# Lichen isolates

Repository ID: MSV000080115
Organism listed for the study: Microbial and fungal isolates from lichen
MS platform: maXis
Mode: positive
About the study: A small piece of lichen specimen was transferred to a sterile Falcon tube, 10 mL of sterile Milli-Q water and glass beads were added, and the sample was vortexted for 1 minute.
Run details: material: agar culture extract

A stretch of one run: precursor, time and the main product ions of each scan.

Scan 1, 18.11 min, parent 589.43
m/z 105.07: 8
m/z 140.96: 7
m/z 173.08: 6
m/z 175.08: 9
m/z 177.11: 11
m/z 184.89: 11
m/z 188.11: 7
m/z 245.82: 9
m/z 250.11: 7
m/z 283.59: 7
m/z 305.17: 10
m/z 305.49: 6
m/z 357.17: 8
m/z 376.31: 7
m/z 404.92: 8
m/z 453.07: 6
m/z 453.17: 6
m/z 456.86: 9
m/z 490.35: 6
m/z 514.40: 8
m/z 553.32: 7
m/z 555.38: 7
m/z 575.38: 7
m/z 587.05: 6
m/z 587.38: 7
m/z 587.53: 10
m/z 587.82: 7
m/z 589.43: 100

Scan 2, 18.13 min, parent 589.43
m/z 125.13: 8
m/z 173.08: 11
m/z 207.17: 8
m/z 217.11: 8
m/z 226.95: 9
m/z 319.27: 10
m/z 320.86: 8
m/z 328.02: 8
m/z 353.31: 8
m/z 437.17: 8
m/z 448.03: 8
m/z 456.31: 8
m/z 456.88: 9
m/z 473.41: 9
m/z 493.12: 8
m/z 516.89: 9
m/z 523.10: 9
m/z 534.52: 9
m/z 570.17: 9
m/z 579.04: 10
m/z 585.45: 8
m/z 585.88: 9
m/z 586.35: 10
m/z 587.37: 8
m/z 587.42: 8
m/z 587.50: 13
m/z 587.55: 12
m/z 589.42: 100

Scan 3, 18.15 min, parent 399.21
m/z 92.28: 6
m/z 103.43: 6
m/z 132.43: 6
m/z 133.98: 7
m/z 140.52: 7
m/z 164.84: 7
m/z 168.30: 6
m/z 170.01: 6
m/z 198.95: 6
m/z 244.08: 7
m/z 258.18: 6
m/z 261.27: 7
m/z 297.19: 6
m/z 301.14: 6
m/z 330.26: 8
m/z 333.00: 8
m/z 338.28: 8
m/z 355.32: 7
m/z 379.32: 6
m/z 380.31: 7
m/z 381.77: 7
m/z 394.25: 6
m/z 396.44: 7
m/z 397.32: 13
m/z 398.90: 8
m/z 399.21: 100
m/z 399.30: 10
m/z 399.33: 8

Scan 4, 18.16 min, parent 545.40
m/z 158.97: 8
m/z 173.08: 7
m/z 185.25: 6
m/z 301.14: 9
m/z 302.92: 7
m/z 331.89: 7
m/z 333.16: 6
m/z 399.22: 7
m/z 472.90: 7
m/z 503.23: 8
m/z 505.68: 8
m/z 538.72: 7
m/z 542.54: 6
m/z 543.35: 7
m/z 543.49: 7
m/z 545.40: 100
m/z 545.53: 7

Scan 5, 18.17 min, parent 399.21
m/z 83.31: 4
m/z 97.15: 5
m/z 128.95: 3
m/z 141.96: 3
m/z 176.03: 4
m/z 178.12: 4
m/z 184.89: 3
m/z 197.97: 6
m/z 249.18: 4
m/z 265.97: 5
m/z 281.78: 3
m/z 282.42: 4
m/z 285.81: 3
m/z 299.27: 3
m/z 301.14: 4
m/z 329.22: 8
m/z 337.14: 4
m/z 340.35: 4
m/z 357.14: 3
m/z 374.35: 4
m/z 380.32: 4
m/z 391.28: 3
m/z 397.25: 3
m/z 397.30: 4
m/z 397.33: 8
m/z 398.82: 3
m/z 399.00: 3
m/z 399.21: 100

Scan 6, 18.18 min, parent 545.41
m/z 117.03: 4
m/z 135.01: 6
m/z 158.80: 5
m/z 185.40: 4
m/z 230.48: 6
m/z 290.90: 4
m/z 304.93: 4
m/z 312.05: 5
m/z 326.30: 4
m/z 359.42: 5
m/z 360.86: 4
m/z 399.23: 5
m/z 404.56: 4
m/z 407.28: 4
m/z 411.12: 4
m/z 417.37: 4
m/z 441.21: 5
m/z 451.25: 5
m/z 458.21: 4
m/z 478.16: 5
m/z 499.57: 6
m/z 504.99: 4
m/z 505.29: 5
m/z 514.06: 5
m/z 542.11: 3
m/z 543.43: 4
m/z 543.51: 4
m/z 545.40: 100

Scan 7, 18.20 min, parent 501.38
m/z 57.88: 7
m/z 154.23: 7
m/z 162.94: 6
m/z 173.08: 8
m/z 184.89: 9
m/z 199.07: 8
m/z 220.86: 7
m/z 226.95: 27
m/z 227.95: 6
m/z 237.06: 8
m/z 254.52: 7
m/z 278.75: 7
m/z 291.47: 7
m/z 294.03: 7
m/z 294.94: 7
m/z 317.29: 8
m/z 319.23: 6
m/z 351.86: 7
m/z 371.31: 6
m/z 399.22: 6
m/z 400.22: 6
m/z 437.23: 6
m/z 441.29: 6
m/z 461.05: 6
m/z 470.81: 6
m/z 473.32: 6
m/z 494.35: 6
m/z 501.38: 100

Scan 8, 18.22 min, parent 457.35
m/z 157.07: 6
m/z 157.72: 8
m/z 188.92: 10
m/z 214.84: 6
m/z 296.19: 9
m/z 315.16: 10
m/z 329.13: 6
m/z 331.73: 7
m/z 365.61: 8
m/z 369.26: 7
m/z 379.04: 8
m/z 386.24: 7
m/z 389.59: 6
m/z 390.30: 6
m/z 392.26: 7
m/z 393.49: 8
m/z 396.08: 7
m/z 455.31: 26
m/z 457.23: 14
m/z 457.27: 6
m/z 457.35: 100

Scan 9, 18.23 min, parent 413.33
m/z 107.97: 7
m/z 178.81: 10
m/z 205.09: 9
m/z 219.59: 10
m/z 242.92: 7
m/z 244.01: 10
m/z 269.72: 13
m/z 271.15: 9
m/z 275.20: 8
m/z 286.54: 8
m/z 345.25: 9
m/z 345.91: 7
m/z 349.19: 7
m/z 349.74: 8
m/z 355.27: 8
m/z 365.92: 13
m/z 371.16: 13
m/z 388.41: 8
m/z 411.28: 14
m/z 411.32: 12
m/z 413.32: 100

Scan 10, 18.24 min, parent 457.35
m/z 184.88: 3
m/z 186.89: 3
m/z 188.14: 2
m/z 197.72: 2
m/z 268.33: 3
m/z 285.19: 3
m/z 299.95: 3
m/z 303.83: 2
m/z 313.25: 2
m/z 316.16: 2
m/z 316.34: 2
m/z 323.14: 2
m/z 327.43: 2
m/z 343.12: 2
m/z 354.38: 2
m/z 398.41: 3
m/z 399.25: 3
m/z 416.27: 2
m/z 435.09: 2
m/z 437.42: 2
m/z 438.42: 2
m/z 452.93: 2
m/z 455.13: 2
m/z 455.32: 12
m/z 455.45: 2
m/z 457.12: 3
m/z 457.35: 100
m/z 457.45: 2

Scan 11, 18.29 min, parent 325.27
m/z 77.00: 7
m/z 79.20: 5
m/z 107.97: 8
m/z 111.13: 7
m/z 123.12: 6
m/z 134.10: 8
m/z 145.07: 8
m/z 151.15: 6
m/z 158.97: 6
m/z 173.15: 6
m/z 197.20: 8
m/z 212.14: 5
m/z 221.15: 6
m/z 249.02: 6
m/z 253.91: 5
m/z 259.06: 7
m/z 260.12: 7
m/z 261.13: 6
m/z 265.03: 6
m/z 295.94: 7
m/z 300.68: 11
m/z 310.15: 6
m/z 323.18: 4
m/z 323.25: 6
m/z 323.33: 7
m/z 325.12: 7
m/z 325.27: 100

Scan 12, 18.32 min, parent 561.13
m/z 107.75: 6
m/z 140.99: 5
m/z 158.96: 6
m/z 201.11: 5
m/z 202.94: 6
m/z 226.95: 6
m/z 245.12: 8
m/z 249.59: 6
m/z 253.86: 5
m/z 276.92: 5
m/z 291.19: 9
m/z 354.04: 5
m/z 398.15: 6
m/z 423.99: 6
m/z 427.57: 6
m/z 452.91: 6
m/z 486.25: 5
m/z 488.55: 7
m/z 493.12: 6
m/z 515.89: 6
m/z 518.99: 6
m/z 526.80: 6
m/z 558.67: 7
m/z 559.13: 100
m/z 559.38: 75
m/z 559.50: 8
m/z 561.13: 41
m/z 561.37: 15
